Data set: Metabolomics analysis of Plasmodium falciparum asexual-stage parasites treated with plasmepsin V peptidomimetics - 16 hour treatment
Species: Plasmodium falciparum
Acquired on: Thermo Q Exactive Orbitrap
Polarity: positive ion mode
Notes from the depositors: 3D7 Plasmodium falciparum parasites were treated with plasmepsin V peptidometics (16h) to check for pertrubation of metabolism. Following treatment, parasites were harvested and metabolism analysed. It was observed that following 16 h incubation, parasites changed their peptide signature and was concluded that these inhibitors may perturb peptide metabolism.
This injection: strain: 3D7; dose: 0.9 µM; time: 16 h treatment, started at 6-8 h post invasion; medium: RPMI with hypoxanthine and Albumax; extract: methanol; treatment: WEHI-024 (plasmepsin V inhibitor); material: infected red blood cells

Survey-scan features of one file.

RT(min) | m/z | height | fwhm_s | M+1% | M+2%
4.54 | 90.066 | 9.7e4 | 6 | - | -
4.55 | 432.280 | 1.5e5 | 6 | - | -
4.55 | 90.744 | 4.8e4 | 33 | - | -
4.55 | 92.045 | 3.8e4 | 7 | - | -
4.57 | 185.117 | 1.7e5 | 4 | - | -
4.57 | 87.176 | 1.5e5 | 4 | - | -
4.57 | 800.671 | 1.4e5 | 23 | - | -
4.57 | 171.138 | 1.4e5 | 7 | - | -
4.57 | 155.106 | 1.4e5 | 10 | - | -
4.57 | 90.520 | 1.1e5 | 5 | - | -
4.58 | 843.726 | 1.6e5 | 21 | - | -
4.58 | 277.229 | 1.5e5 | 11 | - | -
4.58 | 154.086 | 1.5e5 | 8 | - | -
4.58 | 173.117 | 1.5e5 | 8 | - | -
4.58 | 528.233 | 9.9e4 | 6 | - | -
4.60 | 215.103 | 1.9e5 | 6 | - | -
4.61 | 193.143 | 3.8e5 | 5 | - | -
4.61 | 331.254 | 3.1e5 | 7 | 33 | -
4.61 | 838.681 | 2.2e5 | 23 | - | -
4.61 | 426.323 | 1.7e5 | 5 | - | -
4.61 | 210.076 | 5.1e4 | 11 | - | -
4.63 | 240.086 | 3.5e5 | 5 | - | -
4.63 | 788.667 | 3.1e5 | 19 | - | -
4.63 | 171.101 | 2.9e5 | 5 | - | -
4.63 | 196.096 | 2.6e5 | 6 | - | -
4.63 | 224.091 | 2.6e5 | 5 | - | -
4.63 | 388.253 | 2.6e5 | 5 | - | -
4.63 | 215.126 | 2.4e5 | 8 | - | -
4.63 | 214.107 | 2.0e5 | 5 | - | -
4.63 | 210.170 | 1.8e5 | 4 | - | -
4.63 | 209.138 | 1.7e5 | 8 | - | -
4.63 | 239.138 | 1.5e5 | 7 | - | -
4.63 | 823.559 | 1.4e5 | 5 | - | -
4.63 | 749.586 | 7.0e4 | 6 | - | -
4.63 | 153.091 | 6.1e4 | 11 | - | -
4.63 | 180.065 | 5.6e4 | 6 | - | -
4.64 | 395.215 | 3.9e5 | 4 | - | -
4.64 | 232.117 | 3.3e5 | 5 | - | -
4.64 | 261.131 | 2.8e5 | 4 | - | -
4.64 | 530.282 | 2.7e5 | 4 | - | -
4.64 | 173.080 | 2.5e5 | 4 | - | -
4.64 | 227.677 | 2.4e5 | 4 | - | -
4.64 | 421.160 | 2.3e5 | 6 | - | -
4.64 | 184.097 | 2.0e5 | 6 | - | -
4.64 | 200.092 | 1.7e5 | 6 | - | -
4.64 | 183.101 | 1.7e5 | 6 | - | -
4.64 | 113.334 | 1.5e5 | 5 | - | -
4.64 | 141.091 | 1.4e5 | 5 | - | -
4.64 | 159.101 | 1.4e5 | 5 | - | -
4.64 | 170.118 | 8.2e4 | 7 | - | -
4.64 | 329.279 | 7.7e4 | 4 | - | -
4.64 | 146.117 | 7.5e4 | 7 | - | -
4.64 | 379.149 | 6.5e4 | 5 | - | -
4.66 | 230.102 | 2.8e5 | 12 | - | -
4.66 | 482.186 | 2.7e5 | 3 | - | -
4.66 | 473.340 | 2.5e5 | 5 | - | -
4.66 | 481.683 | 2.5e5 | 4 | - | -
4.66 | 259.165 | 2.0e5 | 8 | - | -
4.66 | 560.738 | 1.3e5 | 5 | - | -
4.66 | 802.686 | 1.3e5 | 46 | - | -
4.66 | 171.149 | 1.0e5 | 7 | - | -
4.67 | 308.568 | 1.7e5 | 5 | 74 | -
4.67 | 829.711 | 1.3e5 | 11 | - | -
4.69 | 194.081 | 2.8e5 | 14 | - | -
4.69 | 249.184 | 2.5e5 | 176 | - | -
4.69 | 166.050 | 2.4e5 | 50 | - | -
4.69 | 209.164 | 1.7e5 | 13 | - | -
4.69 | 87.511 | 8.9e4 | 5 | - | -
4.69 | 677.680 | 8.1e4 | 4 | - | -
4.69 | 267.171 | 7.3e4 | 4 | - | -
4.70 | 360.255 | 3.6e5 | 9 | 43 | -
4.70 | 338.325 | 2.0e5 | 24 | - | -
4.70 | 790.543 | 1.8e5 | 38 | - | -
4.70 | 90.409 | 1.6e5 | 84 | - | -
4.70 | 399.377 | 1.6e5 | 3 | - | -
4.70 | 537.874 | 1.5e5 | 8 | - | -
4.70 | 177.127 | 1.5e5 | 97 | - | -
4.70 | 269.128 | 1.5e5 | 9 | - | -
4.70 | 728.557 | 1.2e5 | 5 | - | -
4.70 | 87.176 | 1.1e5 | 9 | - | -
4.70 | 220.058 | 1.1e5 | 17 | - | -
4.70 | 100.112 | 1.0e5 | 6 | - | -
4.70 | 87.735 | 1.0e5 | 6 | - | -
4.70 | 90.633 | 9.5e4 | 6 | - | -
4.70 | 765.523 | 9.1e4 | 5 | - | -
4.70 | 227.152 | 8.7e4 | 8 | - | -
4.70 | 761.512 | 5.4e4 | 7 | - | -
4.70 | 338.262 | 4.8e4 | 6 | - | -
4.70 | 130.966 | 4.4e4 | 15 | - | -
4.70 | 193.095 | 4.3e4 | 12 | - | -
4.70 | 539.416 | 3.8e4 | 7 | - | -
4.72 | 697.521 | 2.3e5 | 10 | 59 | -
4.72 | 321.315 | 1.7e5 | 20 | - | -
4.72 | 226.180 | 1.1e5 | 8 | - | -
4.72 | 636.556 | 8.0e4 | 6 | - | -
4.72 | 836.537 | 7.7e4 | 21 | - | -
4.72 | 334.310 | 3.9e4 | 6 | - | -
4.74 | 247.166 | 3.5e5 | 15 | - | -
4.74 | 838.552 | 8.3e4 | 21 | - | -
4.74 | 348.772 | 7.9e4 | 8 | - | -
4.74 | 367.375 | 7.2e4 | 5 | - | -
4.74 | 174.112 | 6.9e4 | 6 | - | -
4.74 | 381.878 | 3.6e4 | 9 | - | -
4.75 | 196.126 | 1.1e5 | 22 | - | -
4.75 | 791.549 | 7.6e4 | 13 | - | -
4.75 | 297.922 | 7.3e4 | 14 | - | -
4.77 | 274.934 | 3.6e5 | 161 | - | -
4.77 | 836.601 | 1.7e5 | 7 | - | -
4.77 | 338.299 | 1.3e5 | 20 | - | -
4.77 | 792.552 | 1.1e5 | 5 | - | -
4.77 | 1010.763 | 9.1e4 | 11 | - | -
4.77 | 775.540 | 8.3e4 | 14 | - | -
4.77 | 87.511 | 7.7e4 | 15 | - | -
4.77 | 341.885 | 7.6e4 | 9 | - | -
4.77 | 322.271 | 6.8e4 | 26 | - | -
4.77 | 749.583 | 5.7e4 | 19 | - | -
4.77 | 837.544 | 3.5e4 | 20 | - | -
4.78 | 648.627 | 2.8e5 | 74 | 50 | 27
4.78 | 527.887 | 1.2e5 | 5 | - | -
4.78 | 754.567 | 1.2e5 | 7 | - | -
4.78 | 337.329 | 8.9e4 | 8 | - | -
4.78 | 840.569 | 6.3e4 | 19 | - | -
4.78 | 322.318 | 6.2e4 | 6 | - | -
4.80 | 614.809 | 1.0e5 | 23 | - | -
4.80 | 844.731 | 6.9e4 | 13 | - | -
4.80 | 188.032 | 6.6e4 | 16 | - | -
4.81 | 87.400 | 1.5e5 | 5 | - | -
4.81 | 251.164 | 9.9e4 | 4 | - | -
4.81 | 160.097 | 9.4e4 | 17 | - | -
4.81 | 90.521 | 8.5e4 | 14 | - | -
4.81 | 850.588 | 8.3e4 | 6 | - | -
4.81 | 776.614 | 7.0e4 | 7 | - | -
4.81 | 630.618 | 6.6e4 | 10 | - | -
4.81 | 177.091 | 6.3e4 | 8 | - | -
4.81 | 748.521 | 5.5e4 | 24 | - | -
4.83 | 195.102 | 2.2e5 | 190 | - | -
4.83 | 383.330 | 1.7e5 | 28 | - | -
4.83 | 268.104 | 1.2e5 | 45 | - | -
4.83 | 186.124 | 1.2e5 | 11 | - | -
4.83 | 87.735 | 8.5e4 | 10 | - | -
4.83 | 670.609 | 7.4e4 | 7 | - | -
4.83 | 662.570 | 6.6e4 | 15 | - | -
4.83 | 690.560 | 5.9e4 | 7 | - | -
4.83 | 435.855 | 5.4e4 | 12 | - | -
4.83 | 786.520 | 3.8e4 | 5 | - | -
4.84 | 486.837 | 2.4e5 | 121 | - | -
4.84 | 235.921 | 1.1e5 | 130 | - | -
4.84 | 178.086 | 6.3e4 | 10 | - | -
4.84 | 810.526 | 5.3e4 | 7 | - | -
4.84 | 276.915 | 3.7e4 | 13 | - | -
4.86 | 862.810 | 1.6e5 | 174 | - | -
4.86 | 613.559 | 9.5e4 | 8 | - | -
4.86 | 788.532 | 8.1e4 | 14 | - | -
4.86 | 538.519 | 7.8e4 | 20 | - | -
4.86 | 284.222 | 7.4e4 | 6 | - | -
4.86 | 362.331 | 6.2e4 | 11 | - | -
4.86 | 148.039 | 5.5e4 | 22 | - | -
4.88 | 442.900 | 3.3e5 | 158 | - | -
4.88 | 358.892 | 2.8e5 | 172 | - | -
4.88 | 634.539 | 6.8e4 | 11 | - | -
4.88 | 639.573 | 6.6e4 | 14 | - | -
4.88 | 506.874 | 6.4e4 | 8 | - | -
4.89 | 214.090 | 2.0e5 | 60 | - | -
4.89 | 87.400 | 1.3e5 | 4 | - | -
4.89 | 114.091 | 9.1e4 | 43 | - | -
4.89 | 199.169 | 6.7e4 | 8 | - | -
4.89 | 795.572 | 6.3e4 | 5 | - | -
4.89 | 384.333 | 4.9e4 | 14 | - | -
4.91 | 789.817 | 1.3e5 | 39 | - | -
4.91 | 579.865 | 1.1e5 | 36 | - | -
4.91 | 611.867 | 5.8e4 | 17 | - | -
4.91 | 814.555 | 5.5e4 | 37 | - | -
4.91 | 89.059 | 5.0e4 | 8 | - | -
4.92 | 471.352 | 1.7e5 | 49 | - | -
4.92 | 530.828 | 1.5e5 | 105 | - | -
4.92 | 384.402 | 1.0e5 | 5 | - | -
4.92 | 128.943 | 7.9e4 | 31 | - | -
4.92 | 256.059 | 7.8e4 | 13 | - | -
4.92 | 801.814 | 6.0e4 | 16 | - | -
4.94 | 385.346 | 1.0e5 | 22 | - | -
4.94 | 312.326 | 8.6e4 | 18 | - | -
4.94 | 660.555 | 6.4e4 | 19 | - | -
4.95 | 552.809 | 2.3e5 | 173 | - | -
4.95 | 152.128 | 7.1e4 | 30 | - | -
4.97 | 780.591 | 1.4e5 | 43 | - | -
4.97 | 128.934 | 9.8e4 | 8 | - | -
4.97 | 128.964 | 8.3e4 | 12 | - | -
4.97 | 288.289 | 7.6e4 | 22 | - | -
4.97 | 90.520 | 6.9e4 | 5 | - | -
4.97 | 472.356 | 6.5e4 | 4 | - | -
4.97 | 87.735 | 6.5e4 | 6 | - | -
4.97 | 132.102 | 5.0e4 | 12 | - | -
4.99 | 778.828 | 3.4e5 | 176 | - | -
4.99 | 638.570 | 1.5e5 | 49 | - | -
4.99 | 224.128 | 8.1e4 | 28 | - | -
4.99 | 236.180 | 8.0e4 | 10 | - | -
4.99 | 135.101 | 7.7e4 | 7 | - | -
4.99 | 87.176 | 5.9e4 | 4 | - | -
4.99 | 466.844 | 5.7e4 | 6 | - | -
5.00 | 129.957 | 1.8e5 | 119 | - | -
